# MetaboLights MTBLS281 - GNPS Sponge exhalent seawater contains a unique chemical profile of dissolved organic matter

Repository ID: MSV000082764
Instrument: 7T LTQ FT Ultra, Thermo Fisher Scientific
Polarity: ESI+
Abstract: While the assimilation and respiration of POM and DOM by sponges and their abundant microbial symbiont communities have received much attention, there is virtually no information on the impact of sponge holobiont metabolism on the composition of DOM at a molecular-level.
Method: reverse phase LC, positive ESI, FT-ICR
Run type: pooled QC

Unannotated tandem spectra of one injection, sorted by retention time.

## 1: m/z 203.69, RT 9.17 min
strong (>30%): 185.9899 185.1043 175.1438 126.9056 126.0646
medium (5-30%): 188.2342 176.0293 167.9932 167.0159 162.0312 161.0067 159.9792 158.0371 138.0929

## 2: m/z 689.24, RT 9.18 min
strong (>30%): 671.1835 670.2389
medium (5-30%): 679.7819 679.1779 672.2253 656.4998 654.1722 653.1382 652.1588 645.1831 644.2603 626.7286
weak (<5%): 657.2639 609.3720

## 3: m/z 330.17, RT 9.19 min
strong (>30%): 312.1484
medium (5-30%): 313.0902 294.1653 270.0898
weak (<5%): 284.0724

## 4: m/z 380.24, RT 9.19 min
strong (>30%): 362.1252
medium (5-30%): 363.2953 362.6774 344.1776 336.2182 334.1356 320.0582
weak (<5%): 352.2538 348.0709 335.1274 318.1951 306.1531 210.1543

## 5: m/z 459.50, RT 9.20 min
strong (>30%): 442.1366 441.2121
medium (5-30%): 432.4413 427.3278 424.1407 423.1867 416.2092 415.1627 414.2018 413.1080 400.2464 399.3403 398.3274 397.2537

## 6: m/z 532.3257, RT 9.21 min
strong (>30%): 514.2526 430.2872 370.3043
medium (5-30%): 515.1911 431.3198 401.3121 400.2900 371.3336
weak (<5%): 496.9672 488.2138

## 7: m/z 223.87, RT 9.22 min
strong (>30%): 206.0332 205.0589
medium (5-30%): 207.0103 196.0943 195.0684 178.0374 177.1005 168.0518 165.0317 164.1130 163.0771 149.0794 130.0858 128.0479

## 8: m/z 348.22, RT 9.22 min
strong (>30%): 330.2143
medium (5-30%): 331.1200 329.2183 316.2250 312.0860 304.1825 303.1028 302.1475 298.1989 289.0749 288.1638 286.0741 270.1905 123.9722

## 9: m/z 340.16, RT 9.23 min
strong (>30%): 322.1351 280.0939 250.0361 208.0531
medium (5-30%): 323.0941 321.1824 312.2421 304.1096 296.1282 294.1681 266.1013
weak (<5%): 308.1982

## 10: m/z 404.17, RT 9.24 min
strong (>30%): 386.1510
medium (5-30%): 387.0623 385.1064 372.1832 369.0729 368.1435 360.1558 359.1219 358.1874 344.1212 343.2563
weak (<5%): 376.2836 342.3090 316.3132

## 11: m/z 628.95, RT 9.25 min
strong (>30%): 611.0649 610.2205
medium (5-30%): 619.5634 611.9952 593.1483 592.1549 585.2180 584.2903 583.1430 575.1702 568.2821 567.2220 566.2813 547.1785

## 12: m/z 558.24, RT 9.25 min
strong (>30%): 541.0930 540.1772
medium (5-30%): 549.4841 548.5801 539.2574 523.1375 522.1431 521.3678 514.2109 513.2522 512.2819 497.2360
weak (<5%): 526.1865 525.2374

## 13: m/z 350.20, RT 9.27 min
strong (>30%): 332.1031 306.1429 220.1395
medium (5-30%): 333.1494 314.1919 307.1326 305.1021 304.1849 290.2480 288.1982 286.1945 274.1953 221.1017 178.0774

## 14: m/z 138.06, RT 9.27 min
strong (>30%): 119.9779 109.9803 96.9399 95.9252
medium (5-30%): 121.0773 116.9470 68.9208
weak (<5%): 110.9915 95.0355

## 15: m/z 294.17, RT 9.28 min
strong (>30%): 276.1347 252.1550
medium (5-30%): 277.0291 275.1466 262.0528 250.1503 248.1693 234.1908
weak (<5%): 258.1678 249.1987

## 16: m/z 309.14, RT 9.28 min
strong (>30%): 291.1057 290.2216 180.0122
medium (5-30%): 292.1045 281.0027 273.1107 265.1953 264.2633 263.1379 262.1414 249.0680 248.1349 119.9621
weak (<5%): 272.1870

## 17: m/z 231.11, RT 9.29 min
strong (>30%): 216.0666 213.0295 187.0245
medium (5-30%): 202.9727 198.1042 186.0635 184.9973 172.1941
weak (<5%): 214.2205 189.0149

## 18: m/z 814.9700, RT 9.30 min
strong (>30%): 797.2230 796.4488 795.9019
medium (5-30%): 785.5547 779.2472 778.3335 770.3351 765.6360 753.1249 752.3405 737.2816 734.3434 608.0358 605.3007

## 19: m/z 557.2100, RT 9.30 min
strong (>30%): 539.0924 538.2838
medium (5-30%): 540.2043 525.0587 521.9807 521.1560 513.1933 512.1458 511.1150 495.1576 477.1458 425.3118 424.3416
weak (<5%): 503.1140

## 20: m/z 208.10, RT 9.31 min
strong (>30%): 190.0203
medium (5-30%): 191.0562 180.1517 166.0062 164.0669 162.1342 139.9269

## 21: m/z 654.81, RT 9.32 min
strong (>30%): 637.1581 636.2322
medium (5-30%): 645.5679 624.1326 619.1876 618.4166 617.9158 611.2883 610.3086 609.2190 595.2548 594.2465 593.2928 568.1624

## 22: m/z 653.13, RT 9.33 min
strong (>30%): 635.1916 634.2279
medium (5-30%): 644.0096 643.2931 636.1013 617.1711 616.2437 609.2217 608.2705 607.2625 606.2855 591.2162 590.2431 579.3331

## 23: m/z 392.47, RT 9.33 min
strong (>30%): 375.0921 374.1543
medium (5-30%): 362.2535 360.0951 357.0910 356.1719 349.2225 348.2141 347.1588 346.1744 332.1494 330.2852 328.2317 286.1040

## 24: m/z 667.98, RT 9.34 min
strong (>30%): 650.1190 649.2017
medium (5-30%): 659.1926 658.0676 650.9849 633.2410 632.2296 631.3075 630.6452 624.1240 623.2961 608.2732 605.3826 570.1543

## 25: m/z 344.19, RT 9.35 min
strong (>30%): 326.1471 148.0807
medium (5-30%): 327.0176 298.1343 243.0920
weak (<5%): 308.1096 300.1210

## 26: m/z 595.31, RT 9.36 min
strong (>30%): 578.2300 577.1485
medium (5-30%): 563.1343 560.1022 559.1408 552.1773 551.1978 549.2650 533.1333
weak (<5%): 585.8771 567.3973 534.1972

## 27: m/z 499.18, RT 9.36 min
strong (>30%): 481.1927
medium (5-30%): 482.1098 480.3078 463.1194 456.2303 455.3124 453.1118 437.1734 435.2811
weak (<5%): 486.9063 454.2422 438.1374

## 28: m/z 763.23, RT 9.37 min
strong (>30%): 745.1071 744.1207
medium (5-30%): 754.1536 745.8413 741.0380 732.8072 727.2190 719.3636 718.2305 708.1827 701.3730 700.3389 690.3672 660.2143

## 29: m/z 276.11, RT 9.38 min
strong (>30%): 258.0642
medium (5-30%): 259.1666 257.1321 248.0525 232.0735 230.1085 216.0145 215.1305
weak (<5%): 240.1017 231.0979 218.2363

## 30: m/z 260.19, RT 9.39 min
strong (>30%): 243.0188 242.0853 201.0243 188.1222 156.0107 84.8982
medium (5-30%): 232.1467 224.0525 218.1541 216.1320 215.0946 214.0900 200.0435 175.0984
